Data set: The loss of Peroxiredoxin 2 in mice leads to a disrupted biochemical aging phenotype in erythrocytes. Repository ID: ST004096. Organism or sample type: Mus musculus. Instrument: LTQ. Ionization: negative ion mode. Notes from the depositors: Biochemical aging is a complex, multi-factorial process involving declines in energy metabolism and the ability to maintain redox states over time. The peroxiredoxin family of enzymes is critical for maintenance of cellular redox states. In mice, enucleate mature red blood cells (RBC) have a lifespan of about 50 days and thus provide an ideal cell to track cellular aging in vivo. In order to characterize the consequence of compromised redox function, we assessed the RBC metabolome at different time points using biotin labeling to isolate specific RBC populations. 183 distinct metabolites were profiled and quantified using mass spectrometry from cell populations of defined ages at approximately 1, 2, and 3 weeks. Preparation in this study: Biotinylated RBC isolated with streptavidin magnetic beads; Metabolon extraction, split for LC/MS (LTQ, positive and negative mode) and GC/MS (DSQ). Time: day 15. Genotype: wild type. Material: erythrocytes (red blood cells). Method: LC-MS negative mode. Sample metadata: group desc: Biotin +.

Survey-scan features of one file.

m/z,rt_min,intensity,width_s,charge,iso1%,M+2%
264.9,0.56,8.0e5,3,1,4,2
132.1,0.56,1.8e5,3,-,-,-
530.8,0.56,9.7e4,3,1,9,4
339.0,0.56,2.2e4,3,1,11,-
450.8,0.57,3.7e4,2,-,-,-
185.0,0.58,1.2e5,3,1,6,-
167.1,0.58,2.1e4,3,-,-,-
362.8,0.59,5.4e4,2,-,-,-
282.9,0.59,2.2e4,2,-,-,-
338.1,0.59,1.4e4,3,-,-,-
460.5,0.60,2.1e4,2,-,-,-
380.7,0.60,1.8e4,2,-,-,-
354.1,0.60,1.5e4,3,-,-,-
488.5,0.61,9.5e4,2,-,-,-
143.0,0.61,7.7e4,4,1,6,-
586.5,0.61,3.5e4,2,-,-,-
171.1,0.61,3.4e4,3,-,-,-
269.0,0.61,1.7e4,3,1,9,-
366.6,0.61,1.5e4,3,-,-,-
195.0,0.61,3.4e5,3,-,-,-
292.9,0.61,1.8e5,3,-,-,-
390.6,0.61,1.5e5,2,-,-,-
130.1,0.61,2.0e4,3,-,-,-
366.8,0.61,1.4e4,3,-,-,-
506.1,0.62,3.6e4,2,1,15,-
603.6,0.62,2.6e4,2,1,14,-
252.5,0.62,1.9e4,2,-,-,-
708.5,0.63,1.5e4,2,-,-,-
565.1,0.64,3.1e4,3,-,-,-
146.1,0.64,2.3e4,6,-,-,-
133.0,0.64,2.1e5,2,-,-,-
611.1,0.64,1.3e5,2,1,26,-
207.0,0.64,2.5e4,2,-,-,-
462.1,0.65,5.6e4,2,-,-,-
516.9,0.65,4.7e4,3,-,-,-
302.9,0.65,3.8e4,3,1,25,-
515.1,0.65,3.4e4,2,-,-,-
460.5,0.65,3.2e4,2,-,-,-
329.0,0.65,1.8e4,2,-,-,-
459.4,0.65,1.5e4,2,-,-,-
195.8,0.66,8.7e4,2,1,17,-
193.8,0.66,7.8e4,2,-,-,-
464.5,0.66,3.6e4,2,1,33,-
197.8,0.66,3.5e4,2,-,-,-
158.9,0.66,3.2e4,3,-,-,-
513.3,0.66,3.1e4,2,-,-,-
141.0,0.66,2.9e4,2,-,-,-
515.7,0.66,2.5e4,2,-,-,-
517.6,0.66,2.2e4,6,-,-,-
181.9,0.66,1.9e4,2,-,-,-
328.0,0.66,1.7e4,2,-,-,-
355.5,0.66,1.4e4,2,-,-,-
140.3,0.66,1.3e4,2,-,-,-
99.2,0.66,2.0e5,3,1,5,-
462.6,0.66,2.2e4,3,-,-,-
201.0,0.66,2.1e4,3,-,-,-
214.9,0.67,4.0e4,1,-,-,-
506.1,0.67,2.8e4,2,-,-,-
396.6,0.67,2.8e4,1,-,-,-
109.1,0.67,2.4e4,2,-,-,-
176.9,0.67,2.3e4,1,-,-,-
216.9,0.67,2.2e4,2,-,-,-
410.6,0.67,2.1e4,2,-,-,-
111.1,0.67,1.9e4,1,-,-,-
414.5,0.67,1.9e4,2,-,-,-
199.1,0.67,1.5e4,3,-,-,-
119.1,0.68,1.0e5,2,-,-,-
135.0,0.68,1.0e5,5,-,-,-
125.1,0.68,5.5e4,3,-,-,-
450.6,0.68,4.4e4,2,1,41,-
202.9,0.68,4.2e4,2,-,-,-
219.0,0.68,4.1e4,4,-,-,-
633.3,0.68,3.4e4,2,-,-,-
252.5,0.68,2.9e4,2,-,-,-
655.2,0.68,2.6e4,4,-,-,-
340.7,0.68,2.6e4,2,-,-,-
618.2,0.68,2.5e4,2,-,-,-
440.5,0.68,2.5e4,3,-,-,-
527.8,0.68,2.3e4,3,-,-,-
324.7,0.68,2.3e4,1,-,-,-
442.6,0.68,2.3e4,3,-,-,-
220.9,0.68,2.3e4,2,-,-,-
510.6,0.68,2.2e4,5,-,-,-
490.8,0.68,2.2e4,4,-,-,-
549.6,0.68,2.2e4,2,-,-,-
350.1,0.68,2.1e4,2,-,-,-
567.3,0.68,2.1e4,2,-,-,-
312.6,0.68,2.1e4,5,-,-,-
127.1,0.68,2.0e4,3,-,-,-
234.8,0.68,2.0e4,2,-,-,-
418.7,0.68,1.8e4,3,-,-,-
458.7,0.68,1.7e4,4,-,-,-
320.5,0.68,1.7e4,1,-,-,-
236.9,0.68,1.6e4,2,-,-,-
686.9,0.68,1.6e4,2,-,-,-
479.3,0.68,1.6e4,4,-,-,-
535.9,0.68,1.5e4,2,-,-,-
240.9,0.68,1.5e4,5,-,-,-
677.3,0.68,1.5e4,3,-,-,-
526.7,0.68,1.4e4,3,-,-,-
205.0,0.68,1.4e4,1,-,-,-
487.8,0.68,1.4e4,3,-,-,-
436.8,0.68,1.3e4,5,-,-,-
244.8,0.68,2.3e5,4,1,8,11
305.2,0.68,2.2e5,2,1,15,-
228.8,0.68,1.4e5,4,-,-,-
344.6,0.68,1.0e5,4,1,8,26
328.6,0.68,9.5e4,2,-,-,-
366.6,0.68,7.8e4,2,-,-,-
266.8,0.68,7.2e4,2,-,-,-
350.7,0.68,6.3e4,2,-,-,-
388.7,0.68,4.1e4,2,-,-,-
488.5,0.68,4.1e4,2,-,-,-
250.8,0.68,4.0e4,3,-,-,-
634.3,0.68,3.9e4,2,1,42,-
472.6,0.68,3.8e4,2,1,33,-
427.8,0.68,3.5e4,2,-,-,-
534.3,0.68,3.4e4,3,-,-,-
649.3,0.68,3.3e4,2,-,-,-
458.4,0.68,3.3e4,3,-,-,-
334.6,0.68,3.3e4,3,-,-,-
434.5,0.68,3.0e4,2,-,-,-
404.7,0.68,3.0e4,2,-,-,-
550.4,0.68,2.9e4,2,-,-,-
408.6,0.68,2.9e4,2,-,-,-
428.6,0.68,2.8e4,3,-,-,-
582.6,0.68,2.8e4,2,1,59,-
471.8,0.68,2.7e4,4,-,-,-
566.3,0.68,2.7e4,2,1,59,-
530.2,0.68,2.7e4,2,-,-,-
650.3,0.68,2.7e4,4,1,57,-
504.6,0.68,2.6e4,2,1,47,-
498.8,0.68,2.6e4,3,-,-,-
604.2,0.68,2.5e4,3,-,-,-
503.9,0.68,2.4e4,2,-,-,-
482.7,0.68,2.3e4,3,1,35,-
412.7,0.68,2.3e4,3,-,-,-
430.6,0.68,2.2e4,2,-,-,-
570.7,0.68,2.2e4,3,-,-,-
456.7,0.68,2.2e4,4,-,-,-
480.8,0.68,2.2e4,1,-,-,-
493.7,0.68,2.2e4,4,-,-,-
366.1,0.68,2.2e4,2,-,-,-
426.5,0.68,2.2e4,2,-,-,-
398.6,0.68,2.2e4,2,-,-,-
671.3,0.68,2.1e4,3,-,-,-
506.9,0.68,2.1e4,2,-,-,-
518.6,0.68,2.1e4,3,-,-,-
447.8,0.68,2.1e4,3,-,-,-
642.4,0.68,2.0e4,3,1,64,-
502.6,0.68,2.0e4,2,-,-,-
688.6,0.68,2.0e4,2,-,-,-
356.5,0.68,2.0e4,3,-,-,-
674.5,0.68,2.0e4,3,-,-,-
632.4,0.68,1.9e4,4,-,-,-
527.4,0.68,1.9e4,4,-,-,-
619.4,0.68,1.9e4,4,-,-,-
416.8,0.68,1.9e4,3,-,-,-
519.5,0.68,1.9e4,5,-,-,-
558.3,0.68,1.9e4,2,1,52,-
474.6,0.68,1.8e4,2,-,-,-
501.7,0.68,1.8e4,3,-,-,-
362.6,0.68,1.8e4,3,-,-,-
508.4,0.68,1.8e4,1,-,-,-
439.8,0.68,1.8e4,3,-,-,-
587.2,0.68,1.7e4,3,-,-,-
478.5,0.68,1.7e4,3,-,-,-
675.3,0.68,1.7e4,3,-,-,-
494.5,0.68,1.7e4,1,-,-,-
592.5,0.68,1.7e4,2,-,-,-
542.5,0.68,1.7e4,2,-,-,-
418.1,0.68,1.7e4,2,-,-,-
636.2,0.68,1.6e4,4,-,-,-
622.2,0.68,1.6e4,5,-,-,-
707.6,0.68,1.6e4,5,-,-,-
539.8,0.68,1.6e4,5,-,-,-
137.0,0.68,1.5e4,4,-,-,-
601.7,0.68,1.5e4,3,-,-,-
330.7,0.68,1.5e4,3,-,-,-
629.7,0.68,1.5e4,5,-,-,-
520.7,0.68,1.5e4,3,-,-,-
545.9,0.68,1.5e4,3,-,-,-
614.2,0.68,1.5e4,2,-,-,-
543.8,0.68,1.4e4,5,-,-,-
623.2,0.68,1.4e4,2,-,-,-
496.6,0.68,1.4e4,2,-,-,-
627.7,0.68,1.4e4,4,-,-,-
400.5,0.68,1.4e4,4,-,-,-
641.5,0.68,1.4e4,3,-,-,-
648.4,0.68,1.4e4,4,-,-,-
402.6,0.68,1.4e4,1,-,-,-
796.3,0.68,1.4e4,4,-,-,-
420.7,0.68,1.3e4,2,-,-,-
525.6,0.68,1.3e4,4,-,-,-
538.7,0.68,1.3e4,4,-,-,-
145.1,0.69,4.5e5,5,-,-,-
161.0,0.69,3.6e5,5,-,-,-
260.8,0.69,9.9e4,5,1,8,15
466.5,0.69,5.8e4,2,1,26,-
382.6,0.69,5.5e4,2,-,-,-
344.1,0.69,4.5e4,3,-,-,-
212.9,0.69,4.4e4,4,1,25,-
163.1,0.69,4.1e4,5,-,-,-
129.1,0.69,3.5e4,5,-,-,-
449.9,0.69,3.5e4,2,-,-,-
572.5,0.69,3.2e4,3,-,-,-
360.7,0.69,3.1e4,4,-,-,-
282.9,0.69,2.9e4,4,-,-,-
444.1,0.69,2.8e4,3,-,-,-
544.6,0.69,2.8e4,4,-,-,-
448.8,0.69,2.6e4,2,-,-,-
666.6,0.69,2.3e4,4,-,-,-
574.8,0.69,2.3e4,3,-,-,-
468.4,0.69,2.2e4,2,-,-,-
591.5,0.69,2.2e4,2,-,-,-
503.4,0.69,2.1e4,3,-,-,-
490.5,0.69,2.1e4,2,-,-,-
485.7,0.69,2.1e4,4,1,50,-
562.5,0.69,1.9e4,4,-,-,-
481.9,0.69,1.9e4,4,-,-,-
516.2,0.69,1.9e4,2,-,-,-
682.4,0.69,1.8e4,3,-,-,-
537.8,0.69,1.8e4,5,-,-,-
446.6,0.69,1.7e4,4,-,-,-
384.7,0.69,1.7e4,5,-,-,-
664.4,0.69,1.7e4,3,-,-,-
689.2,0.69,1.7e4,3,-,-,-
667.8,0.69,1.6e4,3,-,-,-
288.9,0.69,1.6e4,2,-,-,-
647.3,0.69,1.6e4,4,-,-,-
620.1,0.69,1.5e4,2,-,-,-
497.5,0.69,1.5e4,3,-,-,-
536.8,0.69,1.5e4,4,-,-,-
555.0,0.69,1.5e4,4,-,-,-
272.9,0.69,1.5e4,3,-,-,-
435.6,0.69,1.5e4,5,-,-,-
513.7,0.69,1.5e4,5,-,-,-
676.7,0.69,1.4e4,5,-,-,-
703.3,0.69,1.4e4,2,-,-,-
704.6,0.69,1.4e4,3,-,-,-
631.5,0.69,1.4e4,2,-,-,-
684.1,0.69,1.4e4,4,-,-,-
709.9,0.69,1.3e4,2,-,-,-
391.8,0.70,2.6e4,4,-,-,-
594.4,0.70,2.3e4,4,-,-,-
605.8,0.70,2.3e4,4,-,-,-
514.8,0.70,2.3e4,2,-,-,-
548.6,0.70,2.1e4,4,-,-,-
753.3,0.70,2.1e4,3,-,-,-
554.6,0.70,2.1e4,4,-,-,-
323.9,0.70,2.1e4,4,1,25,-
575.7,0.70,1.9e4,3,-,-,-
537.4,0.70,1.9e4,4,-,-,-
433.8,0.70,1.9e4,2,-,-,-
737.4,0.70,1.9e4,2,1,54,-
621.2,0.70,1.8e4,3,-,-,-
532.8,0.70,1.8e4,4,-,-,-
559.7,0.70,1.8e4,3,-,-,-
654.2,0.70,1.8e4,2,-,-,-
691.1,0.70,1.7e4,4,-,-,-
407.7,0.70,1.7e4,5,-,-,-
512.8,0.70,1.7e4,7,-,-,-
545.5,0.70,1.7e4,4,-,-,-
475.7,0.70,1.7e4,4,-,-,-
708.3,0.70,1.7e4,2,-,-,-
511.6,0.70,1.7e4,5,-,-,-
668.4,0.70,1.6e4,4,-,-,-
638.2,0.70,1.6e4,2,-,-,-
568.4,0.70,1.6e4,2,-,-,-
228.2,0.70,1.6e4,5,-,-,-
699.6,0.70,1.5e4,2,-,-,-
547.2,0.70,1.5e4,4,-,-,-
640.2,0.70,1.5e4,3,-,-,-
609.7,0.70,1.5e4,4,-,-,-
272.1,0.70,1.5e4,4,-,-,-
571.9,0.70,1.5e4,4,-,-,-
437.7,0.70,1.4e4,5,-,-,-
673.7,0.70,1.4e4,3,-,-,-
353.0,0.70,1.4e4,3,-,-,-
390.9,0.70,1.4e4,4,-,-,-
625.6,0.70,1.3e4,4,-,-,-
151.0,0.71,4.3e5,3,1,7,-
469.7,0.71,5.1e4,4,1,31,-
276.1,0.71,4.6e4,2,-,-,-
222.1,0.71,3.3e4,3,1,22,-
656.2,0.71,3.2e4,3,1,43,-
179.1,0.71,3.0e4,2,-,-,-
553.4,0.71,2.4e4,6,-,-,-
252.0,0.71,2.1e4,4,-,-,-
600.5,0.71,2.1e4,4,-,-,-
189.1,0.71,1.8e4,5,-,-,-
577.8,0.71,1.8e4,5,-,-,-
224.1,0.71,1.7e4,4,-,-,-
720.8,0.71,1.6e4,2,1,58,-
715.0,0.71,1.6e4,4,1,66,-
669.4,0.71,1.6e4,4,-,-,-
704.2,0.71,1.6e4,3,-,-,-
275.1,0.71,1.5e4,2,-,-,-
701.0,0.71,1.5e4,4,-,-,-
845.4,0.71,1.5e4,3,-,-,-
645.1,0.71,1.4e4,2,-,-,-
254.2,0.71,1.4e4,3,-,-,-
718.9,0.71,1.4e4,5,1,45,-
564.5,0.71,1.3e4,3,-,-,-
838.9,0.71,1.3e4,4,-,-,-
186.1,0.71,1.1e6,3,1,8,4
185.3,0.71,2.4e5,3,-,-,-
232.1,0.71,1.4e5,3,1,10,-
285.9,0.71,1.3e5,3,1,17,15
373.0,0.71,9.3e4,2,1,19,-
150.4,0.71,4.5e4,4,-,-,-
269.2,0.71,4.4e4,3,-,-,-
285.2,0.71,4.1e4,3,-,-,-
453.7,0.71,3.8e4,4,1,33,-
268.0,0.71,3.6e4,4,-,-,-
229.9,0.71,3.6e4,4,-,-,-
184.3,0.71,3.4e4,3,-,-,-
106.5,0.71,3.3e4,3,-,-,-
372.0,0.71,3.3e4,3,-,-,-
491.6,0.71,2.9e4,3,1,44,-
231.1,0.71,2.8e4,3,-,-,-
124.2,0.71,2.8e4,5,-,-,-
410.0,0.71,2.5e4,3,-,-,-
555.7,0.71,2.2e4,4,-,-,-
183.1,0.71,2.1e4,4,-,-,-
594.7,0.71,2.1e4,3,-,-,-
578.3,0.71,1.9e4,3,-,-,-
313.8,0.71,1.7e4,3,-,-,-
429.6,0.71,1.6e4,4,-,-,-
765.3,0.71,1.5e4,3,-,-,-
617.8,0.71,1.4e4,3,-,-,-
721.4,0.71,1.3e4,4,-,-,-
661.7,0.71,1.3e4,5,-,-,-
540.9,0.71,1.3e4,4,-,-,-
270.0,0.72,1.5e5,3,1,12,-
411.0,0.72,7.3e4,3,1,22,-
369.8,0.72,5.6e4,3,1,33,-
353.8,0.72,3.8e4,3,-,-,-
395.1,0.72,3.6e4,3,-,-,-
307.8,0.72,3.6e4,3,-,-,-
291.9,0.72,3.3e4,3,-,-,-
368.8,0.72,2.1e4,4,-,-,-
468.8,0.72,2.1e4,3,-,-,-
556.7,0.72,2.0e4,2,-,-,-
578.8,0.72,2.0e4,5,-,-,-
432.9,0.72,1.9e4,3,-,-,-
797.2,0.72,1.8e4,4,-,-,-
167.2,0.72,1.7e4,4,-,-,-
507.7,0.72,1.5e4,4,-,-,-
569.1,0.72,1.5e4,2,-,-,-
762.4,0.72,1.5e4,3,-,-,-
698.4,0.72,1.4e4,3,-,-,-
595.7,0.72,1.4e4,2,-,-,-
855.3,0.72,1.3e4,3,-,-,-
813.4,0.72,1.3e4,2,-,-,-
385.7,0.73,2.8e4,5,-,-,-
494.9,0.73,2.2e4,3,-,-,-
157.1,0.73,1.8e4,44,-,-,-
697.7,0.73,1.3e4,4,-,-,-
510.0,0.73,1.5e4,2,-,-,-
317.8,0.73,1.4e4,3,-,-,-
122.3,0.74,2.3e4,7,-,-,-
149.1,0.74,1.9e4,6,-,-,-
107.0,0.76,1.2e5,88,-,-,-
173.2,0.76,2.4e4,5,-,-,-
154.1,0.76,1.7e4,3,-,-,-
306.1,0.77,4.1e5,3,1,13,-
355.1,0.77,4.0e4,3,1,20,-
344.0,0.77,3.2e4,4,-,-,-
328.1,0.77,3.0e4,3,1,19,-
130.2,0.77,2.9e4,3,-,-,-
354.3,0.77,1.8e4,2,-,-,-
346.1,0.80,4.4e4,3,1,16,-
253.1,0.80,1.6e4,3,-,-,-
228.0,0.82,6.2e4,3,-,-,-
288.1,0.90,3.4e4,2,1,12,3
151.1,1.11,3.4e5,3,1,7,6
196.8,1.11,1.4e4,2,1,16,-
302.8,1.11,1.4e4,2,1,15,16
168.0,1.23,7.9e4,2,1,13,-
455.0,1.23,3.6e4,2,1,23,11
229.8,1.23,1.6e4,2,-,-,-
135.1,1.25,2.8e4,2,-,-,-
661.9,1.33,1.0e6,2,1,18,5
133.2,1.40,7.4e5,2,1,8,-
218.1,1.40,4.2e4,1,1,14,-
194.8,1.40,3.4e4,2,1,11,-
179.0,1.40,2.2e4,2,1,15,-
138.1,1.53,6.3e4,2,-,-,-
121.1,1.65,3.9e4,7,-,-,-
435.0,1.81,4.0e4,2,1,23,9
240.1,1.88,1.6e4,2,1,23,-
172.1,1.89,5.2e5,2,1,10,1
233.8,1.89,1.9e4,2,1,21,-
218.0,1.89,1.4e4,2,-,-,-
171.4,1.90,4.6e4,2,-,-,-
435.0,1.93,1.6e4,2,1,27,11
208.2,2.15,1.9e6,2,1,13,2
417.0,2.15,2.6e5,2,1,29,6
625.8,2.15,5.4e4,2,1,28,4
